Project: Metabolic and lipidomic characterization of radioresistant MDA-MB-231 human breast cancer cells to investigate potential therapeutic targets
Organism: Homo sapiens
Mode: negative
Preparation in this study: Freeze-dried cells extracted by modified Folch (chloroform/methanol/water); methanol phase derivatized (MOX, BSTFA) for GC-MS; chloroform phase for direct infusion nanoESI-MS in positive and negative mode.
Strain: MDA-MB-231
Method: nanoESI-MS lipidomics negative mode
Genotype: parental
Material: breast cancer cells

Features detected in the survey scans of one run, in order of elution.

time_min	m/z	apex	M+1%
1.82	636.5	2.2e3	-
1.82	693.6	2.1e3	-
1.82	582.3	4.9e3	-
1.82	864.7	3.3e3	-
1.82	636.2	2.1e3	-
1.82	638.3	2.1e3	-
1.82	838.3	2.1e3	77
1.82	558.4	4.0e3	-
1.82	641.0	2.5e3	-
1.82	507.1	2.5e3	-
1.82	600.2	2.8e3	-
1.82	1037.6	2.2e3	-
1.82	811.2	2.1e3	-
1.82	510.2	2.9e3	-
1.82	805.9	2.7e3	-
1.82	632.0	2.3e3	-
1.83	808.3	4.5e3	-
1.83	889.7	3.0e3	-
1.83	774.6	2.9e3	-
1.83	749.6	2.7e3	-
1.83	837.6	2.6e3	-
1.83	1066.1	2.6e3	-
1.83	590.2	3.6e3	-
1.83	550.4	3.5e3	-
1.83	639.8	3.4e3	-
1.83	581.0	3.1e3	-
1.83	632.2	3.0e3	-
1.83	579.1	2.8e3	-
1.83	1038.5	2.7e3	-
1.83	791.4	2.2e3	-
1.83	750.5	2.2e3	-
1.83	809.0	4.0e3	-
1.83	534.4	3.7e3	-
1.83	1066.6	2.8e3	-
1.83	1040.6	2.7e3	-
1.83	626.1	2.5e3	-
1.83	820.5	2.2e3	-
1.83	759.6	4.7e3	-
1.83	861.7	3.7e3	-
1.83	618.1	3.4e3	-
